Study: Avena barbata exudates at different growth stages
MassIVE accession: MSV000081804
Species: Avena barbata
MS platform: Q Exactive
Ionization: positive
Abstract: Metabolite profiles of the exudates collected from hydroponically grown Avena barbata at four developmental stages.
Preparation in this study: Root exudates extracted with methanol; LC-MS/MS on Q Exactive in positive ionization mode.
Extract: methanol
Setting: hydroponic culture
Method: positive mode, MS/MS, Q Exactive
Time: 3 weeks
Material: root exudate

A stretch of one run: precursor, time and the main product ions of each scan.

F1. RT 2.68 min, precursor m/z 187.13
m/z | Relative intensity
--- | ---
83.086 | 4
88.022 | 36
95.061 | 1
104.993 | 12
109.102 | 4
123.056 | 100
124.060 | 6
125.072 | 1
126.092 | 1
127.112 | 2
142.069 | 2
169.044 | 3
171.126 | 8
187.127 | 45

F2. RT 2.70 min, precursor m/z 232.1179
m/z | Relative intensity
--- | ---
72.082 | 3
75.027 | 13
84.045 | 76
86.097 | 4
103.040 | 4
114.056 | 19
126.056 | 100
127.059 | 4
129.055 | 9
138.055 | 6
147.066 | 6
156.066 | 9
167.082 | 6
171.102 | 4
173.045 | 4
174.077 | 99
175.080 | 4
232.119 | 58

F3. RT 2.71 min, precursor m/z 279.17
m/z | Relative intensity
--- | ---
57.071 | 11
86.097 | 100
87.045 | 2
87.101 | 2
120.081 | 22
149.024 | 83
150.027 | 5
166.087 | 14
167.034 | 2
184.170 | 2
205.087 | 2
233.166 | 3
236.150 | 2
256.005 | 4
279.171 | 20

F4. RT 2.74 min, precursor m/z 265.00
m/z | Relative intensity
--- | ---
72.045 | 3
72.082 | 3
99.056 | 13
120.081 | 3
214.977 | 2
219.175 | 2
223.978 | 47
237.993 | 1
241.988 | 100
251.983 | 1
256.004 | 32

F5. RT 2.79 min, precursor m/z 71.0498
m/z | Relative intensity
--- | ---
53.003 | 22
53.040 | 6
53.999 | 1
54.035 | 6
55.019 | 19
71.050 | 100

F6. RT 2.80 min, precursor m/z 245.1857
m/z | Relative intensity
--- | ---
86.097 | 100
87.101 | 3
132.102 | 6
185.093 | 3
199.181 | 3
226.180 | 1
228.124 | 3
229.144 | 1
245.187 | 15

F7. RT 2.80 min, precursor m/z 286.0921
m/z | Relative intensity
--- | ---
85.029 | 6
96.045 | 3
112.040 | 7
139.040 | 3
154.050 | 13
155.058 | 8
166.050 | 39
180.066 | 17
204.067 | 3
208.062 | 2
209.070 | 2
222.077 | 3
232.061 | 10
236.055 | 2
250.072 | 15
268.082 | 81
269.086 | 5
286.093 | 100

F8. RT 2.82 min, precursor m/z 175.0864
m/z | Relative intensity
--- | ---
84.045 | 1
87.045 | 1
88.022 | 1
98.985 | 1
106.066 | 6
114.092 | 1
130.032 | 1
133.077 | 11
134.060 | 1
158.084 | 16
159.088 | 1
175.087 | 100

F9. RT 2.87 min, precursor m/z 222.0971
m/z | Relative intensity
--- | ---
60.045 | 12
72.045 | 8
82.024 | 7
84.045 | 8
102.056 | 50
103.040 | 7
126.056 | 9
130.050 | 9
132.066 | 47
144.066 | 39
149.024 | 16
153.041 | 7
162.077 | 58
172.061 | 6
176.092 | 5
177.055 | 11
204.087 | 36
222.098 | 100

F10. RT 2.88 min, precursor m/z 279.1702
m/z | Relative intensity
--- | ---
57.071 | 11
86.097 | 84
101.060 | 2
120.081 | 100
121.085 | 5
132.102 | 5
149.024 | 91
150.027 | 5
166.087 | 11
167.035 | 3
205.088 | 4
233.165 | 6
256.004 | 3
279.171 | 32

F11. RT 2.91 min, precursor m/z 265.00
m/z | Relative intensity
--- | ---
72.082 | 4
120.081 | 2
196.967 | 3
214.978 | 2
219.175 | 1
223.978 | 42
224.162 | 2
234.097 | 2
237.993 | 2
241.988 | 100
256.004 | 32

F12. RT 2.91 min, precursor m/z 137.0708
m/z | Relative intensity
--- | ---
55.019 | 7
72.045 | 66
73.049 | 5
81.046 | 13
81.071 | 1
82.066 | 1
95.061 | 1
95.087 | 1
108.069 | 3
109.077 | 71
110.080 | 3
119.017 | 5
119.061 | 2
120.045 | 5
137.071 | 100

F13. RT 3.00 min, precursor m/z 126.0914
m/z | Relative intensity
--- | ---
55.019 | 3
56.051 | 7
60.045 | 4
67.055 | 9
68.051 | 4
69.035 | 4
81.071 | 3
84.045 | 8
84.082 | 38
85.085 | 1
98.060 | 3
99.067 | 3
108.045 | 1
108.081 | 5
109.066 | 5
109.077 | 8
111.021 | 6
126.092 | 100

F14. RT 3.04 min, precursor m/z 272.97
m/z | Relative intensity
--- | ---
58.066 | 30
60.924 | 2
105.044 | 2
123.117 | 16
155.112 | 3
160.139 | 2
203.033 | 3
221.215 | 2
272.971 | 100

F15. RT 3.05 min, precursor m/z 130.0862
m/z | Relative intensity
--- | ---
57.071 | 5
60.045 | 1
72.082 | 1
73.029 | 1
74.098 | 9
84.082 | 3
85.053 | 9
86.061 | 5
87.005 | 3
87.045 | 8
87.092 | 2
88.077 | 4
100.076 | 1
102.092 | 3
103.055 | 2
112.076 | 10
112.967 | 1
130.087 | 100

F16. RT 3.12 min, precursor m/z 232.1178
m/z | Relative intensity
--- | ---
72.082 | 2
84.045 | 72
86.097 | 15
101.060 | 4
114.056 | 23
126.056 | 94
127.059 | 3
129.055 | 9
138.056 | 7
147.066 | 7
156.066 | 5
171.102 | 5
174.077 | 100
174.129 | 4
175.081 | 6
190.087 | 4
203.118 | 3
232.119 | 49

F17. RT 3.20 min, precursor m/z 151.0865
m/z | Relative intensity
--- | ---
58.066 | 3
59.074 | 4
80.050 | 4
82.066 | 3
89.061 | 6
94.042 | 3
95.061 | 5
104.050 | 5
105.058 | 8
120.045 | 15
122.085 | 3
123.092 | 37
124.096 | 2
133.053 | 20
133.076 | 4
134.060 | 3
134.073 | 2
151.087 | 100

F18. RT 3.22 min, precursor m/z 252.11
m/z | Relative intensity
--- | ---
59.050 | 2
89.061 | 2
98.985 | 2
103.040 | 3
117.055 | 4
117.092 | 1
121.087 | 1
131.071 | 1
133.086 | 2
136.062 | 48
196.966 | 2
207.123 | 2
214.978 | 1
223.978 | 43
224.980 | 3
241.988 | 100
242.991 | 6
252.109 | 7

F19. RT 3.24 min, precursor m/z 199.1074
m/z | Relative intensity
--- | ---
69.071 | 4
72.045 | 1
74.097 | 35
83.087 | 2
100.076 | 12
111.117 | 7
116.071 | 1
129.055 | 1
140.107 | 1
142.087 | 8
142.123 | 1
153.103 | 1
157.975 | 1
175.986 | 4
181.099 | 4
182.118 | 3
182.154 | 1
199.108 | 100

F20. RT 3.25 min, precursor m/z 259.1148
m/z | Relative intensity
--- | ---
97.029 | 1
99.045 | 1
123.117 | 1
132.066 | 1
151.076 | 1
240.087 | 1
242.176 | 12
259.116 | 100

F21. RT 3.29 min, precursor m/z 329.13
m/z | Relative intensity
--- | ---
85.029 | 4
98.985 | 100
99.045 | 2
103.040 | 4
116.071 | 4
123.045 | 11
132.045 | 46
133.087 | 4
145.050 | 9
174.993 | 44
176.989 | 19
180.087 | 12
185.165 | 4
213.161 | 5
251.001 | 6
252.998 | 14
311.171 | 8
329.131 | 3

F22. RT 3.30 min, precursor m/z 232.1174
m/z | Relative intensity
--- | ---
72.082 | 18
84.045 | 69
86.097 | 58
101.060 | 5
111.045 | 8
114.056 | 17
125.071 | 11
126.055 | 90
129.055 | 20
138.056 | 4
147.066 | 10
156.066 | 8
171.102 | 11
174.077 | 100
185.165 | 3
214.109 | 4
214.144 | 14
232.119 | 58

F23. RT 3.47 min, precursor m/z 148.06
m/z | Relative intensity
--- | ---
57.035 | 1
60.045 | 6
64.928 | 2
68.050 | 4
74.025 | 11
84.045 | 7
86.061 | 1
87.045 | 100
88.048 | 3
102.056 | 3
105.954 | 1
112.040 | 1
120.066 | 11
121.029 | 4
123.965 | 12
124.968 | 1
130.050 | 1
148.061 | 9

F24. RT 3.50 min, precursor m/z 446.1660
m/z | Relative intensity
--- | ---
73.029 | 1
103.040 | 1
115.040 | 1
127.040 | 1
133.087 | 1
134.061 | 20
145.050 | 1
152.071 | 100
153.075 | 5
284.114 | 2
314.124 | 1
429.233 | 2
446.167 | 5

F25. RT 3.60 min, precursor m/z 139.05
m/z | Relative intensity
--- | ---
93.045 | 2
113.046 | 3
121.040 | 100
122.044 | 5
139.050 | 14

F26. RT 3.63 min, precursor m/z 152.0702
m/z | Relative intensity
--- | ---
58.066 | 5
59.074 | 8
89.061 | 5
107.050 | 2
107.086 | 1
120.045 | 2
133.053 | 1
134.061 | 100
135.064 | 5
152.071 | 28

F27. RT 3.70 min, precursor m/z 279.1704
m/z | Relative intensity
--- | ---
57.071 | 10
86.097 | 100
87.101 | 3
120.082 | 7
141.114 | 3
149.024 | 80
150.028 | 4
166.087 | 12
167.034 | 2
202.181 | 2
205.086 | 2
233.166 | 2
256.004 | 3
279.171 | 13

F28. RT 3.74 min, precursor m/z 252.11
m/z | Relative intensity
--- | ---
59.050 | 3
89.061 | 3
98.985 | 3
103.040 | 4
133.087 | 2
136.062 | 17
137.046 | 4
162.077 | 2
187.061 | 3
192.087 | 2
204.087 | 2
216.087 | 6
222.098 | 4
223.978 | 42
224.981 | 2
241.988 | 100
242.991 | 6
252.109 | 17

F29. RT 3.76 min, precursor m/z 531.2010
m/z | Relative intensity
--- | ---
85.077 | 1
98.072 | 2
112.088 | 4
141.114 | 100
142.118 | 3
148.061 | 1
391.095 | 47
392.098 | 2
461.152 | 3
531.202 | 19

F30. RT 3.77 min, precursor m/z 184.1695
m/z | Relative intensity
--- | ---
102.092 | 100
103.095 | 4
165.139 | 3
167.082 | 2
184.170 | 40

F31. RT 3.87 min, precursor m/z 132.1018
m/z | Relative intensity
--- | ---
60.046 | 8
62.930 | 3
70.066 | 4
72.045 | 3
72.082 | 60
73.085 | 1
86.097 | 3
87.045 | 100
87.092 | 1
88.022 | 4
88.048 | 2
88.077 | 18
90.092 | 2
91.055 | 1
104.050 | 1
114.092 | 6
121.967 | 4
132.103 | 21

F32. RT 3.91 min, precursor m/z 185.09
m/z | Relative intensity
--- | ---
84.082 | 1
102.092 | 100
103.095 | 11
128.071 | 1
137.072 | 1
167.082 | 2
185.093 | 73

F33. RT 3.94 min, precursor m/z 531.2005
m/z | Relative intensity
--- | ---
85.077 | 1
98.072 | 1
112.088 | 3
141.114 | 100
142.118 | 2
391.095 | 45
392.099 | 2
461.149 | 3
531.202 | 20

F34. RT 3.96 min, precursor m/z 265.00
m/z | Relative intensity
--- | ---
72.082 | 9
120.082 | 4
166.087 | 2
178.087 | 2
196.966 | 2
214.978 | 1
223.978 | 44
237.994 | 2
241.988 | 100
251.983 | 2
256.004 | 33

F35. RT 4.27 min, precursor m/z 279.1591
m/z | Relative intensity
--- | ---
57.071 | 13
86.097 | 64
87.045 | 2
114.056 | 1
120.082 | 3
149.024 | 100
150.027 | 4
166.087 | 7
167.034 | 3
202.181 | 2
205.087 | 3
256.003 | 2

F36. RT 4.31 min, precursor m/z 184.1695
m/z | Relative intensity
--- | ---
84.082 | 1
102.092 | 100
103.095 | 3
167.082 | 3
184.170 | 34

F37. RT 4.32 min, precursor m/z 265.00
m/z | Relative intensity
--- | ---
72.082 | 13
100.076 | 2
104.054 | 3
105.057 | 1
106.049 | 3
120.082 | 3
129.067 | 4
136.063 | 1
166.087 | 3
196.967 | 2
223.978 | 40
237.994 | 1
241.988 | 100
251.985 | 1
256.004 | 32

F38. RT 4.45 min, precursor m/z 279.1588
m/z | Relative intensity
--- | ---
57.071 | 12
86.097 | 28
87.045 | 2
114.056 | 2
120.081 | 2
149.024 | 100
150.027 | 4
166.087 | 4
167.034 | 2
202.181 | 2
205.086 | 3
256.003 | 3

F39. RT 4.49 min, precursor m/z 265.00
m/z | Relative intensity
--- | ---
72.082 | 33
100.077 | 2
104.054 | 1
106.049 | 1
120.081 | 1
136.062 | 4
166.087 | 8
196.966 | 2
208.097 | 2
223.978 | 41
237.995 | 1
241.988 | 100
256.004 | 35

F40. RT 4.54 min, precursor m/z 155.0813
m/z | Relative intensity
--- | ---
56.051 | 3
58.066 | 3
81.046 | 14
85.077 | 9
95.061 | 100
96.065 | 3
109.077 | 80
109.102 | 2
110.080 | 3
119.061 | 2
124.064 | 4
126.103 | 6
131.962 | 11
137.071 | 70
137.108 | 4
138.075 | 4
149.972 | 18
155.082 | 97

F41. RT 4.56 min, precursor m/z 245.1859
m/z | Relative intensity
--- | ---
80.949 | 1
86.097 | 100
87.101 | 3
132.102 | 4
166.160 | 2
199.181 | 3
245.187 | 14

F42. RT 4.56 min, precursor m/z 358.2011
m/z | Relative intensity
--- | ---
86.098 | 1
103.040 | 2
133.086 | 2
135.081 | 5
141.058 | 1
145.066 | 1
161.097 | 11
173.097 | 2
191.107 | 100
192.111 | 5
201.127 | 1
215.781 | 1
341.181 | 5
358.202 | 43

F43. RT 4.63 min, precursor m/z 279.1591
m/z | Relative intensity
--- | ---
57.071 | 14
86.097 | 16
120.081 | 1
149.024 | 100
150.027 | 4
166.087 | 2
167.035 | 2
202.181 | 5
205.087 | 4
256.004 | 2

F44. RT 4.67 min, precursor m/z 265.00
m/z | Relative intensity
--- | ---
55.055 | 3
72.082 | 100
100.077 | 1
120.081 | 5
166.087 | 25
167.091 | 1
196.967 | 1
208.097 | 3
219.151 | 1
223.978 | 31
237.994 | 1
241.988 | 85
256.004 | 27

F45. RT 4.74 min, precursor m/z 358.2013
m/z | Relative intensity
--- | ---
103.922 | 1
133.086 | 1
135.081 | 4
161.096 | 14
191.107 | 100
192.110 | 7
212.846 | 2
249.876 | 1
281.153 | 1
341.180 | 2
358.202 | 46

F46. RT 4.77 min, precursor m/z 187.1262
m/z | Relative intensity
--- | ---
55.056 | 1
59.991 | 1
61.012 | 1
83.087 | 11
88.022 | 86
89.026 | 1
93.071 | 1
103.096 | 2
104.993 | 16
105.049 | 5
109.102 | 2
123.092 | 1
130.087 | 2
142.069 | 4
169.080 | 43
170.082 | 3
170.118 | 2
187.127 | 100

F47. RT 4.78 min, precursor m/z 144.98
m/z | Relative intensity
--- | ---
62.930 | 11
84.045 | 2
88.113 | 3
103.956 | 7
121.967 | 100
144.983 | 5

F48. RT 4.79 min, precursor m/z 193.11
m/z | Relative intensity
--- | ---
59.050 | 100
86.061 | 1
87.045 | 4
98.097 | 5
116.107 | 3
117.055 | 37
121.065 | 3
156.139 | 6
157.142 | 1
174.149 | 29
175.152 | 7

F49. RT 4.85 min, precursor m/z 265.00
m/z | Relative intensity
--- | ---
55.055 | 3
72.082 | 100
73.085 | 1
86.097 | 1
120.081 | 4
166.087 | 25
208.098 | 2
219.150 | 2
223.978 | 15
241.988 | 33
256.004 | 10

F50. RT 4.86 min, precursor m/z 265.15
m/z | Relative intensity
--- | ---
55.055 | 2
72.082 | 100
73.085 | 3
86.097 | 2
120.081 | 4
166.087 | 24
167.090 | 2
208.097 | 3
219.150 | 2
223.978 | 13
241.988 | 32
256.004 | 9

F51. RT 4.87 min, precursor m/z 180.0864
m/z | Relative intensity
--- | ---
60.045 | 22
82.066 | 1
84.045 | 5
85.029 | 4
88.040 | 8
102.056 | 36
103.040 | 6
103.059 | 1
120.066 | 100
121.070 | 3
126.055 | 4
144.066 | 1
148.061 | 8
162.076 | 17
180.087 | 78

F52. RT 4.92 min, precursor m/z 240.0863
m/z | Relative intensity
--- | ---
71.014 | 1
89.060 | 10
91.055 | 2
103.040 | 7
103.076 | 3
105.034 | 2
119.049 | 4
121.029 | 2
133.086 | 6
147.045 | 5
147.066 | 2
165.055 | 24
176.072 | 2
195.124 | 2
204.066 | 8
222.076 | 48
223.080 | 3
240.087 | 100

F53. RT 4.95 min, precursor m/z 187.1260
m/z | Relative intensity
--- | ---
55.055 | 1
59.991 | 1
82.017 | 1
83.086 | 12
88.022 | 81
98.125 | 1
104.993 | 8
105.049 | 1
109.102 | 1
111.044 | 1
124.075 | 1
128.053 | 4
130.086 | 2
142.069 | 4
169.080 | 36
170.083 | 9
170.117 | 2
187.127 | 100

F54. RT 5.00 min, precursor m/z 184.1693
m/z | Relative intensity
--- | ---
72.045 | 6
84.082 | 1
85.066 | 1
86.097 | 1
101.060 | 2
102.092 | 100
103.095 | 3
128.107 | 65
129.111 | 3
184.170 | 55

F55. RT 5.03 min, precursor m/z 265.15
m/z | Relative intensity
--- | ---
55.055 | 3
72.082 | 100
73.085 | 2
86.097 | 2
100.077 | 2
120.081 | 4
166.087 | 24
208.098 | 2
223.978 | 19
241.988 | 43
256.004 | 13

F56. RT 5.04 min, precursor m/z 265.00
m/z | Relative intensity
--- | ---
55.055 | 2
72.082 | 100
86.097 | 3
87.101 | 3
120.081 | 3
166.087 | 26
219.150 | 3
223.977 | 19
241.988 | 46
256.004 | 15

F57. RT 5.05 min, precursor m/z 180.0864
m/z | Relative intensity
--- | ---
60.045 | 24
82.066 | 1
84.045 | 5
85.029 | 3
88.040 | 10
94.030 | 1
102.056 | 38
103.040 | 5
103.059 | 1
120.066 | 100
121.070 | 3
126.056 | 4
144.066 | 2
148.061 | 7
162.077 | 18
163.080 | 1
180.087 | 79

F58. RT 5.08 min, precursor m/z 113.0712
m/z | Relative intensity
--- | ---
68.050 | 1
69.071 | 2
70.030 | 3
71.061 | 46
72.046 | 1
72.065 | 2
79.055 | 3
95.061 | 48
96.009 | 2
96.069 | 29
97.066 | 1
97.072 | 1
113.072 | 100

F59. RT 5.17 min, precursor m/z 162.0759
m/z | Relative intensity
--- | ---
57.071 | 3
72.046 | 2
82.066 | 3
84.045 | 14
87.045 | 2
88.040 | 28
89.060 | 6
92.870 | 2
98.033 | 2
102.056 | 100
103.058 | 2
105.034 | 14
112.040 | 2
121.967 | 2
126.056 | 8
130.051 | 2
144.066 | 3
162.077 | 76

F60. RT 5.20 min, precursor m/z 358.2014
m/z | Relative intensity
--- | ---
86.097 | 2
101.076 | 1
118.042 | 1
118.087 | 2
128.898 | 1
135.081 | 2
161.097 | 12
191.107 | 100
192.110 | 5
195.056 | 1
200.140 | 8
228.136 | 3
288.741 | 1
321.825 | 1
330.922 | 2
341.183 | 1
358.202 | 41

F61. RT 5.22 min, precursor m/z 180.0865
m/z | Relative intensity
--- | ---
60.045 | 23
84.045 | 6
85.029 | 3
88.040 | 10
94.030 | 1
102.056 | 36
103.040 | 5
120.066 | 100
121.070 | 3
126.055 | 4
144.066 | 2
148.061 | 6
162.077 | 18
180.087 | 76

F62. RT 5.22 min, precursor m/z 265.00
m/z | Relative intensity
--- | ---
72.082 | 50
100.076 | 1
148.048 | 4
166.087 | 10
193.092 | 1
196.967 | 2
212.848 | 1
223.978 | 45
237.994 | 1
241.988 | 100
248.103 | 1
256.004 | 29

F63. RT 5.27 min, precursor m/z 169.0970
m/z | Relative intensity
--- | ---
82.066 | 1
95.061 | 4
109.077 | 20
110.080 | 1
123.092 | 18
124.096 | 1
127.062 | 9
133.076 | 2
138.079 | 7
139.087 | 5
151.087 | 25
152.091 | 2
169.098 | 100

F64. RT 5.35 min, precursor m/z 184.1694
m/z | Relative intensity
--- | ---
58.066 | 1
72.045 | 7
85.066 | 3
86.097 | 2
101.060 | 3
102.092 | 34
104.108 | 7
125.072 | 2
128.108 | 100
129.111 | 5
184.170 | 33

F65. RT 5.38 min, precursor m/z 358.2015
m/z | Relative intensity
--- | ---
86.098 | 2
93.002 | 1
135.081 | 4
161.097 | 12
162.100 | 1
163.023 | 1
191.107 | 100
192.111 | 7
195.056 | 1
200.141 | 4
228.135 | 4
330.920 | 7
358.203 | 43

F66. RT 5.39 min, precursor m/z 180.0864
m/z | Relative intensity
--- | ---
60.045 | 24
84.045 | 5
85.029 | 2
88.040 | 13
102.056 | 40
103.040 | 4
103.059 | 1
120.066 | 100
121.070 | 3
126.055 | 4
148.061 | 6
162.076 | 21
180.087 | 74

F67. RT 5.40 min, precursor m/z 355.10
m/z | Relative intensity
--- | ---
85.029 | 4
102.055 | 2
103.076 | 3
104.071 | 2
127.039 | 2
130.050 | 7
145.050 | 2
193.050 | 100
194.053 | 6
295.999 | 1
305.909 | 1
314.910 | 2
321.920 | 5
323.919 | 8
330.921 | 29
331.921 | 5
332.919 | 62
333.914 | 2

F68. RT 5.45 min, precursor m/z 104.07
m/z | Relative intensity
--- | ---
56.051 | 7
58.066 | 5
62.930 | 4
74.061 | 99
75.064 | 2
86.061 | 2
104.071 | 100

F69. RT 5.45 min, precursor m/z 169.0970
m/z | Relative intensity
--- | ---
72.082 | 1
82.066 | 1
90.092 | 4
95.061 | 3
109.077 | 20
110.080 | 1
122.085 | 1
123.092 | 19
124.096 | 1
127.062 | 8
133.077 | 2
138.079 | 8
139.087 | 5
151.087 | 26
152.091 | 2
169.098 | 100

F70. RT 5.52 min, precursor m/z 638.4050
m/z | Relative intensity
--- | ---
134.061 | 65
135.064 | 3
152.071 | 84
153.075 | 3
175.148 | 1
205.159 | 2
223.170 | 1
231.140 | 1
441.337 | 2
451.322 | 2
469.336 | 2
638.407 | 100

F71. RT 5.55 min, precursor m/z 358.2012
m/z | Relative intensity
--- | ---
86.097 | 3
121.065 | 5
135.081 | 4
155.131 | 1
161.097 | 13
173.097 | 3
191.107 | 100
192.110 | 8
200.141 | 4
221.067 | 1
228.136 | 1
330.922 | 3
341.125 | 1
358.204 | 44

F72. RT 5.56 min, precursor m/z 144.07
m/z | Relative intensity
--- | ---
57.071 | 1
61.029 | 5
62.930 | 9
69.034 | 1
71.086 | 2
84.045 | 29
84.082 | 1
85.029 | 2
97.029 | 1
98.061 | 3
103.956 | 6
121.967 | 100
125.071 | 4
126.055 | 5

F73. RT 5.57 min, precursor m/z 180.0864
m/z | Relative intensity
--- | ---
60.045 | 25
84.045 | 5
85.029 | 3
88.040 | 13
102.056 | 40
103.040 | 5
107.050 | 1
108.045 | 2
120.066 | 100
121.070 | 3
126.056 | 4
134.097 | 2
144.066 | 1
148.061 | 7
152.071 | 2
162.077 | 18
163.039 | 1
180.087 | 74

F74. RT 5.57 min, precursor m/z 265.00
m/z | Relative intensity
--- | ---
72.082 | 4
196.966 | 2
214.976 | 1
223.977 | 45
237.993 | 2
241.988 | 100
248.104 | 2
251.984 | 1
256.004 | 32
